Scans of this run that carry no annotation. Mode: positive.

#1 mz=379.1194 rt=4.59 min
<pre>
379.121|100
136.085|13
145.078|13
266.055|12
185.093|12
202.110|12
135.079|11
166.043|10
222.954|10
176.070|10
164.939|10
165.089|10
167.046|10
132.101|9
342.128|9
193.043|8
103.126|8
167.118|8
</pre>

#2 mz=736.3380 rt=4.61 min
<pre>
379.119|100
380.124|27
644.016|23
381.116|19
380.178|9
640.934|9
397.736|9
296.112|8
512.893|8
690.214|8
560.894|8
120.062|7
241.106|7
206.182|7
397.169|7
209.150|7
219.153|7
642.949|7
</pre>

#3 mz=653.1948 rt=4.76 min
<pre>
338.092|100
340.088|13
186.084|10
339.092|10
337.967|9
200.995|8
336.846|8
162.069|8
271.108|8
227.099|7
337.251|7
341.092|7
351.665|7
295.066|7
533.278|7
129.102|7
181.101|6
272.878|6
</pre>

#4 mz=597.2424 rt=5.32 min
<pre>
271.227|100
272.226|25
113.140|22
215.199|17
98.112|15
177.163|15
338.062|14
120.077|14
155.010|13
559.106|13
124.037|13
305.162|13
410.982|13
234.220|13
185.114|12
174.885|12
123.124|11
424.995|11
</pre>

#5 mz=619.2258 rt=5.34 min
<pre>
540.006|100
349.005|81
477.994|80
271.224|64
558.019|34
256.955|32
353.957|32
373.963|31
414.961|31
393.979|30
110.074|28
176.990|26
363.069|26
371.944|26
502.939|25
131.102|25
136.076|25
124.880|25
</pre>

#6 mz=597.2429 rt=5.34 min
<pre>
271.227|100
272.227|30
109.099|21
197.196|15
334.952|14
549.088|13
312.969|13
225.980|13
461.015|12
516.754|12
272.930|11
353.198|11
215.199|11
249.098|11
259.110|11
97.098|10
290.180|10
200.139|10
</pre>

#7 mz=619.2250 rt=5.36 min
<pre>
540.005|100
477.993|57
349.003|44
350.960|37
611.591|36
133.035|36
413.982|32
145.049|31
237.141|31
331.952|31
271.230|30
432.990|30
136.004|29
135.120|29
491.093|29
349.049|28
424.794|28
436.655|28
</pre>

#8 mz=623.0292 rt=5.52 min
<pre>
623.031|100
540.000|77
455.981|40
475.986|40
331.950|38
558.016|38
393.971|33
415.976|30
260.109|26
602.023|24
335.949|24
475.926|23
354.957|23
145.018|22
477.994|22
166.977|22
373.759|22
608.453|21
</pre>

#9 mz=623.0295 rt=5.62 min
<pre>
540.006|100
621.424|87
623.036|75
393.976|57
477.988|55
155.070|53
475.990|48
558.014|44
557.913|43
415.971|40
292.934|35
170.967|34
86.096|32
518.264|32
371.971|31
308.935|30
457.994|30
184.982|29
</pre>

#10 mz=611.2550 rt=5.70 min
<pre>
285.243|100
286.246|26
263.016|16
349.216|15
425.155|15
219.009|14
300.017|14
409.157|13
296.101|13
155.098|12
173.023|12
126.055|12
383.055|12
287.244|11
445.232|11
158.991|11
575.244|11
240.132|10
</pre>

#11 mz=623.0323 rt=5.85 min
<pre>
299.256|100
540.006|41
623.035|36
477.991|25
300.263|17
415.967|17
243.232|15
453.185|13
288.054|13
413.975|13
189.128|11
86.095|11
475.992|11
424.483|11
265.093|10
260.116|9
374.033|9
453.064|9
</pre>

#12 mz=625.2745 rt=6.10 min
<pre>
299.259|100
622.030|75
285.240|34
623.035|29
437.193|28
475.981|22
211.041|22
540.016|21
455.985|18
300.260|15
438.189|15
239.184|14
440.197|14
194.979|12
256.048|12
431.214|12
312.755|12
125.124|12
</pre>

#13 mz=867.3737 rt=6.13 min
<pre>
453.169|100
454.171|44
455.167|12
437.194|11
456.190|5
453.228|4
433.251|3
454.686|3
173.136|3
438.186|3
316.234|3
242.284|3
513.893|3
120.078|3
353.038|3
454.222|3
416.291|3
577.502|3
</pre>

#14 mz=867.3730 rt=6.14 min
<pre>
453.168|100
454.172|38
455.169|24
437.196|11
453.229|7
212.131|4
437.267|4
119.085|4
450.901|4
779.040|4
456.169|3
199.067|3
614.264|3
171.151|3
453.282|3
835.510|3
455.242|3
280.157|3
</pre>

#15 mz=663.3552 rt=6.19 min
<pre>
663.356|100
541.309|19
438.194|17
337.274|16
200.930|15
95.087|13
175.148|12
301.271|12
349.019|12
338.245|12
437.189|12
571.160|11
623.024|11
137.133|11
367.278|11
195.001|11
127.039|11
655.245|11
</pre>

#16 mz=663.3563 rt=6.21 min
<pre>
663.354|100
341.262|17
437.195|13
314.335|12
157.134|10
299.262|10
217.063|10
349.014|10
356.914|10
284.180|9
501.308|9
229.047|9
177.169|9
199.117|9
337.346|9
97.102|8
133.986|8
421.139|8
</pre>

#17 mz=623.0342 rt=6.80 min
<pre>
540.001|100
558.017|93
415.974|85
623.038|59
621.429|40
393.969|38
331.957|38
351.973|38
226.979|37
336.948|35
414.961|35
103.025|34
562.118|34
269.004|33
133.092|32
477.984|32
314.941|32
457.692|31
</pre>

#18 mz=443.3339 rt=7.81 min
<pre>
443.332|100
142.948|16
399.230|16
79.052|15
285.284|15
313.050|14
340.320|14
341.238|13
385.225|13
441.418|12
189.007|12
264.268|12
309.207|11
245.226|11
173.099|11
284.267|11
441.311|10
324.216|10
</pre>

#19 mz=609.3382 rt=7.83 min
<pre>
609.341|100
509.069|14
207.104|12
177.129|11
219.136|11
198.918|11
268.199|9
259.130|9
321.209|9
452.180|9
145.064|8
560.889|8
325.198|8
272.809|8
285.143|8
240.107|7
363.304|7
416.883|7
</pre>

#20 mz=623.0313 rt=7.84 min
<pre>
623.036|100
540.000|75
477.990|43
244.921|37
395.464|35
125.991|34
582.975|34
620.442|34
311.954|33
414.970|32
391.981|32
301.137|31
577.296|31
449.934|29
415.972|28
331.259|28
475.994|28
621.467|28
</pre>

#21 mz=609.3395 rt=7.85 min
<pre>
609.342|100
451.259|13
135.002|9
356.903|9
305.086|9
317.097|9
373.191|8
301.096|7
476.469|7
580.793|7
343.224|7
607.385|7
329.138|7
277.180|7
472.974|7
371.159|6
82.943|6
265.109|6
</pre>

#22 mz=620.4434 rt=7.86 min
<pre>
540.005|100
477.989|86
620.440|69
541.011|60
415.974|59
89.070|48
353.953|47
331.953|45
371.975|45
558.989|42
150.847|42
566.846|42
101.991|40
180.895|40
232.841|39
286.312|38
323.290|37
287.315|37
</pre>

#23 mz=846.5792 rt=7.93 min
<pre>
184.073|100
661.607|29
87.045|19
133.060|15
145.080|14
505.371|13
299.264|13
254.825|13
297.993|13
490.666|12
117.090|12
170.203|12
663.627|12
807.998|12
142.936|12
321.241|12
702.362|11
155.043|11
</pre>

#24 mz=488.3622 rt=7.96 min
<pre>
222.124|100
124.110|94
137.091|88
339.159|84
215.027|83
456.493|75
486.325|73
328.940|72
305.159|69
299.274|66
435.256|63
447.080|63
428.193|58
176.062|56
383.791|55
320.280|48
346.046|47
413.363|45
</pre>

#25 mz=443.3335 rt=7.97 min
<pre>
443.333|100
213.008|9
310.309|9
250.128|8
343.187|8
185.117|8
258.285|7
349.123|7
374.359|7
441.219|7
120.987|7
204.053|7
283.195|6
283.262|6
136.150|6
330.286|6
385.268|5
272.162|5
</pre>

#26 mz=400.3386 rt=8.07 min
<pre>
303.141|100
283.267|99
101.093|76
231.085|76
200.818|72
299.174|72
296.287|70
249.302|69
201.923|68
264.267|66
164.926|62
193.043|62
348.875|62
135.002|58
266.277|54
384.341|48
397.289|45
143.102|41
</pre>

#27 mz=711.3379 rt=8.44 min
<pre>
711.336|100
523.465|14
381.299|11
340.860|9
184.079|9
284.190|8
242.277|8
299.260|8
520.258|8
673.960|8
355.237|8
536.478|8
81.067|8
258.816|8
353.258|8
262.111|7
283.253|7
355.369|7
</pre>

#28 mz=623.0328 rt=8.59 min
<pre>
623.031|100
540.010|64
117.090|55
477.990|54
558.028|43
415.973|41
541.005|37
413.975|34
455.986|33
503.328|30
476.023|29
170.990|27
233.009|27
167.070|26
353.963|26
354.339|26
160.091|25
320.277|25
</pre>

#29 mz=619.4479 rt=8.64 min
<pre>
233.179|100
221.097|63
162.049|59
613.737|54
117.090|53
353.954|52
549.056|52
519.003|51
283.842|49
559.351|47
333.277|46
505.046|45
540.003|43
350.265|42
503.287|42
525.134|42
465.370|41
617.589|41
</pre>

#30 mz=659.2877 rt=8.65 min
<pre>
659.289|100
521.458|16
495.252|11
525.358|11
127.060|10
346.995|9
582.318|8
184.075|7
216.098|7
238.082|7
393.199|7
657.629|7
261.105|7
325.234|6
345.327|6
405.749|6
543.495|6
583.229|6
</pre>

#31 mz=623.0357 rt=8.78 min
<pre>
623.028|100
393.973|49
558.017|49
540.004|42
290.952|40
125.991|35
621.027|34
415.981|33
137.133|32
477.999|29
147.946|28
244.840|28
479.002|27
269.934|27
284.153|26
204.980|25
311.950|25
456.999|25
</pre>

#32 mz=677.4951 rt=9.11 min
<pre>
535.472|100
536.477|47
117.091|37
537.485|32
233.177|28
663.435|25
251.182|15
108.088|15
278.018|15
499.854|15
308.299|14
184.077|14
378.714|14
175.132|13
653.034|13
619.393|13
242.281|12
185.902|12
</pre>

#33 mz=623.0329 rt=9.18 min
<pre>
540.007|100
623.032|89
448.250|42
143.179|39
481.241|38
413.979|36
184.077|34
592.870|34
478.993|34
265.174|33
143.064|32
393.969|30
183.143|30
393.993|30
477.987|30
291.926|29
412.314|29
492.147|29
</pre>

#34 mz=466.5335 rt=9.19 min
<pre>
466.535|100
192.111|13
119.045|12
108.964|12
193.046|11
239.144|11
179.183|11
184.075|11
126.089|10
179.106|9
392.159|9
313.275|8
184.887|8
421.291|8
463.434|8
196.133|7
423.255|7
355.080|7
</pre>

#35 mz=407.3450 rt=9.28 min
<pre>
184.072|100
264.270|32
265.268|19
405.357|14
347.332|12
183.046|11
86.092|11
319.147|11
155.138|10
245.805|10
185.109|10
151.109|10
115.964|9
368.383|9
292.300|9
162.992|9
197.170|9
349.332|9
</pre>

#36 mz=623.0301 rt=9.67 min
<pre>
540.003|100
623.037|98
477.983|39
621.412|35
455.989|32
157.123|31
619.371|31
507.093|30
327.348|29
414.965|28
619.413|27
123.115|25
179.060|25
284.804|25
420.340|25
479.406|25
620.375|25
620.472|25
</pre>

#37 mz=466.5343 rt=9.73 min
<pre>
466.536|100
243.287|8
82.949|8
214.249|7
450.917|6
376.177|6
270.314|5
242.280|5
425.274|5
287.295|5
184.075|4
223.126|4
159.024|4
342.212|4
353.236|4
412.306|4
416.242|4
450.322|3
</pre>

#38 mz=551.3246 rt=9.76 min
<pre>
551.325|100
99.045|17
162.997|15
119.953|13
121.097|13
223.064|13
351.359|13
327.198|12
379.024|12
417.375|11
495.567|11
419.347|10
548.611|10
299.309|10
83.083|9
87.042|9
89.059|9
508.536|9
</pre>

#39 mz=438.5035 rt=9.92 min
<pre>
438.503|100
201.026|14
147.116|13
100.073|12
270.267|12
101.075|12
259.072|11
235.052|11
436.385|11
428.325|10
222.972|10
363.229|10
184.172|10
244.750|9
239.147|9
270.336|8
162.905|8
419.416|8
</pre>

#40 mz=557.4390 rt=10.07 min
<pre>
557.441|100
255.228|10
154.129|10
218.974|10
299.057|9
283.268|9
327.201|9
391.084|9
529.287|9
476.486|9
137.056|8
514.344|8
189.007|8
290.281|8
330.167|8
265.251|8
214.013|7
480.412|7
</pre>

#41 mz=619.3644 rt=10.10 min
<pre>
619.371|100
616.585|45
327.971|38
540.004|36
170.110|36
477.982|34
589.525|33
351.191|33
559.482|32
558.024|32
270.921|31
573.366|31
416.214|30
87.042|29
193.085|29
248.982|29
271.265|29
311.003|29
</pre>

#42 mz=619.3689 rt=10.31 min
<pre>
619.367|100
616.585|62
540.007|47
594.895|40
477.997|38
581.699|38
291.940|37
331.972|35
594.405|35
617.362|34
330.991|33
506.306|33
287.947|33
356.085|33
309.959|31
399.133|31
198.178|30
515.345|30
</pre>

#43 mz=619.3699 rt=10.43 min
<pre>
619.368|100
617.585|21
475.996|20
293.137|19
393.968|19
109.107|19
477.391|19
540.014|18
80.948|17
154.932|16
616.386|16
558.010|16
560.530|16
617.405|16
203.143|16
617.506|15
346.792|14
175.035|14
</pre>

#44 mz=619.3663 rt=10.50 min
<pre>
619.364|100
559.516|53
152.979|42
200.097|40
176.070|37
540.006|37
393.971|36
594.405|36
264.999|34
476.001|34
524.843|34
258.870|33
266.185|32
185.149|31
489.417|30
200.972|29
598.512|29
107.972|29
</pre>

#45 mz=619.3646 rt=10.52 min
<pre>
619.366|100
559.512|63
477.986|37
558.020|34
560.521|32
486.059|30
416.028|30
561.520|29
158.015|26
439.217|25
340.358|24
579.343|24
121.062|24
140.082|24
617.406|24
233.063|24
288.189|24
324.213|23
</pre>

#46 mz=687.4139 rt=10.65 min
<pre>
687.411|100
560.517|17
242.008|14
146.114|14
401.961|14
685.437|12
415.906|11
597.540|11
404.224|11
336.795|11
291.308|10
315.280|10
261.169|10
507.805|10
127.012|9
480.295|9
684.409|9
672.278|9
</pre>

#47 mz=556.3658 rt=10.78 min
<pre>
337.230|100
356.325|86
180.030|84
381.296|84
553.836|84
497.813|78
177.111|74
306.807|74
404.969|72
171.141|70
282.314|69
347.162|69
554.360|69
135.002|65
326.357|65
155.019|64
369.224|64
326.691|62
</pre>

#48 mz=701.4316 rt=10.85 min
<pre>
701.426|100
354.859|12
697.498|11
392.946|10
117.099|10
164.924|10
371.228|10
465.238|10
605.536|10
355.071|9
362.316|9
528.355|9
652.476|9
351.233|9
366.981|9
135.949|9
284.807|9
492.827|9
</pre>

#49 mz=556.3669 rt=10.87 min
<pre>
553.906|100
553.854|93
445.299|92
432.308|88
205.094|86
184.887|83
109.063|81
181.117|78
300.310|78
472.343|76
198.912|75
553.733|72
226.946|71
284.811|67
242.863|65
254.279|65
386.999|65
417.171|65
</pre>

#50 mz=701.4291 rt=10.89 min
<pre>
701.426|100
698.450|8
456.994|8
456.349|7
483.336|7
295.264|7
229.981|7
283.261|7
518.975|7
365.300|7
414.971|7
208.887|7
264.187|7
312.045|7
563.462|7
120.968|6
180.986|6
298.999|6
</pre>

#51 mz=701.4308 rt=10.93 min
<pre>
701.429|100
698.953|15
698.449|10
487.365|9
398.839|8
351.244|8
149.043|8
516.329|7
699.320|7
322.865|7
512.275|7
536.469|7
300.076|7
302.799|7
568.873|7
698.677|7
333.974|7
411.039|7
</pre>

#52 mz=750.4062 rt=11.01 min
<pre>
709.382|100
711.380|87
710.383|55
712.395|32
747.484|23
131.038|16
117.088|16
712.355|15
213.151|14
691.025|14
727.320|13
300.934|13
705.411|12
336.898|12
561.356|11
715.106|11
240.971|11
255.152|11
</pre>

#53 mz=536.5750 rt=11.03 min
<pre>
282.278|100
536.576|49
281.295|17
283.284|17
300.309|17
299.308|15
310.304|10
284.292|9
263.090|9
158.028|8
283.315|8
95.083|8
216.920|8
275.917|8
310.806|8
311.290|8
421.163|7
534.446|7
</pre>

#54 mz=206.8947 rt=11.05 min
<pre>
150.066|100
148.087|20
161.099|17
137.110|15
124.088|14
204.178|14
151.066|12
166.102|12
122.072|12
205.142|10
80.947|10
149.067|8
</pre>

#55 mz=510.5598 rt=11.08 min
<pre>
508.577|100
510.562|49
284.295|25
184.885|20
282.316|18
257.272|16
426.801|16
144.079|14
122.986|13
415.789|13
111.122|13
135.002|13
123.118|12
388.248|12
253.269|12
423.002|12
507.578|12
136.002|11
</pre>

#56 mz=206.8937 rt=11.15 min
<pre>
150.066|100
124.087|21
147.094|20
162.138|17
163.103|16
166.100|16
147.932|16
193.110|15
80.946|14
134.098|14
148.086|13
137.968|11
122.072|11
152.088|9
151.065|8
135.967|8
122.915|5
</pre>

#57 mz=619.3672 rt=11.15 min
<pre>
619.366|100
284.297|28
107.104|22
133.900|19
318.079|19
182.893|19
615.570|19
616.592|19
245.033|18
374.025|18
617.597|18
391.038|17
490.302|17
283.276|17
393.968|17
475.998|17
197.058|16
263.991|16
</pre>

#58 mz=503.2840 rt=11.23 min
<pre>
503.282|100
457.272|32
403.087|19
392.182|17
458.274|17
501.370|17
284.288|16
435.232|16
500.780|16
184.977|15
483.332|14
177.047|14
219.030|13
474.103|11
491.204|11
303.100|11
375.099|11
343.173|11
</pre>

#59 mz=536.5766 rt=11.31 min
<pre>
536.580|100
282.278|57
299.300|24
284.296|22
283.279|18
264.267|14
201.001|13
282.317|12
281.293|12
254.286|12
282.230|11
47.067|9
438.339|9
283.313|9
530.894|9
175.035|9
155.157|8
478.742|8
</pre>

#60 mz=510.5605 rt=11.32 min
<pre>
508.580|100
510.556|42
254.286|22
282.312|17
283.261|17
123.061|15
299.309|14
125.135|13
88.073|13
254.257|13
284.291|13
256.305|12
381.795|12
493.546|12
207.140|12
242.272|12
319.051|12
493.683|12
</pre>

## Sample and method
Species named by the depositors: Homo sapiens
Mass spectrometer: maXis
Study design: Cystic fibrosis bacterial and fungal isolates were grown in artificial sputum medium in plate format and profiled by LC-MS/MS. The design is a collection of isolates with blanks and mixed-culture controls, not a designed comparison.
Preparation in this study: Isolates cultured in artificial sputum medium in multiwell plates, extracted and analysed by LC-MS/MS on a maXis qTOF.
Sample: medium: artificial sputum medium; material: culture
Study: CF Strains ASM Media
Tags: Cystic Fibrosis, isolates, pathogen
